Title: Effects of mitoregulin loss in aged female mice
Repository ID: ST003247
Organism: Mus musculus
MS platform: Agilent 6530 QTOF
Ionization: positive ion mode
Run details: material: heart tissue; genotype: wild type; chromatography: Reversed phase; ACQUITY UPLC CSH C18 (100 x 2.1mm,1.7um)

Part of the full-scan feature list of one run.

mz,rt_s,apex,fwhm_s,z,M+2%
577.519,425,6.2e4,7,1,8
1567.151,425,5.9e4,7,1,-
1539.077,425,3.4e4,6,-,-
758.573,427,7.9e6,8,1,13
758.787,427,4.8e5,4,1,-
1548.128,427,3.1e5,6,1,49
1516.135,427,1.7e5,5,1,43
812.550,427,4.7e4,8,1,-
780.555,429,4.3e4,8,1,-
717.591,430,5.8e4,6,1,11
586.439,430,5.4e4,6,1,8
1542.145,430,5.0e4,6,1,44
1574.143,430,4.7e4,6,1,-
687.559,430,3.7e4,6,1,11
673.544,430,3.4e4,6,1,10
820.589,431,1.0e6,6,1,15
784.588,432,2.9e6,7,1,14
816.592,432,7.1e5,6,1,-
740.525,432,3.7e5,6,1,10
1576.156,433,3.3e4,9,1,-
846.601,434,3.8e4,7,1,19
792.592,434,2.6e6,7,1,15
720.555,434,1.2e5,7,1,10
814.572,435,4.7e4,6,1,-
775.585,437,2.7e4,5,1,15
753.617,439,2.2e6,7,1,12
808.588,439,1.4e6,8,1,22
818.608,439,4.4e5,8,1,-
752.608,439,1.4e5,7,-,-
766.573,440,9.6e5,6,1,-
716.526,440,1.5e5,6,1,-
1501.133,440,5.1e4,5,1,40
1514.075,440,4.0e4,6,1,46
1556.104,440,3.0e4,6,1,62
1532.104,441,2.6e4,7,1,47
748.531,442,4.1e6,6,1,13
1496.051,442,3.1e5,5,1,47
1540.101,442,2.5e4,8,1,-
770.515,442,4.4e4,8,1,-
746.571,443,9.2e4,11,1,-
1526.062,444,2.4e4,6,1,48
778.541,444,2.3e5,6,1,13
796.587,445,4.8e5,7,1,12
1522.064,445,7.8e4,5,1,49
811.604,446,1.0e5,14,1,5
774.547,447,1.7e6,6,1,14
718.574,447,3.1e4,7,1,-
822.602,447,8.8e4,7,1,14
1548.080,447,5.8e4,5,1,50
742.575,449,3.9e5,5,1,-
768.592,449,3.6e5,6,1,11
102.128,450,1.2e6,23,1,-
116.143,450,2.7e5,23,1,-
118.122,450,4.5e4,11,1,-
130.158,450,3.0e4,24,1,-
794.608,451,4.7e5,5,1,-
772.587,451,2.0e5,5,1,-
804.589,451,9.5e4,11,1,-
1194.818,451,7.6e4,4,1,33
766.548,452,1.6e5,4,1,-
856.584,452,9.7e4,5,1,15
1608.140,452,3.2e4,4,1,64
837.269,454,2.5e4,9,-,-
834.605,455,2.2e7,10,1,19
834.829,455,1.5e6,10,-,-
836.836,455,2.2e5,10,-,-
836.978,455,9.4e4,10,-,-
1668.197,456,1.7e6,7,1,62
724.529,457,1.6e5,8,1,-
1558.118,457,3.1e4,6,1,48
1565.197,457,2.7e4,7,1,51
731.609,459,5.0e5,9,1,10
744.591,459,8.0e4,10,1,12
860.618,459,1.2e5,7,1,16
1584.134,459,3.4e4,6,1,49
1568.165,460,3.0e5,6,1,50
750.546,460,2.7e5,6,1,-
734.573,461,4.0e6,6,1,12
1468.132,461,3.8e4,5,1,40
770.606,462,3.8e4,7,1,-
1594.183,464,1.9e5,6,1,52
1494.151,464,8.6e4,6,1,42
776.561,464,6.0e4,6,1,15
102.128,465,5.3e5,8,1,-
1520.168,465,2.5e5,4,1,46
116.143,465,1.3e5,8,1,-
782.571,465,8.9e4,5,1,-
760.589,466,9.0e6,6,1,14
760.806,466,5.3e5,4,1,-
757.625,466,3.7e5,6,1,12
700.530,466,6.5e4,6,1,10
752.556,466,3.3e4,12,-,-
1570.181,468,1.7e5,4,1,50
1552.134,468,1.2e5,4,1,52
682.542,468,2.9e4,6,1,12
1644.192,468,2.6e4,6,1,-
810.605,470,9.2e6,9,1,15
810.826,470,5.8e5,6,1,-
1620.196,470,2.1e5,7,1,55
814.602,470,4.7e4,4,-,-
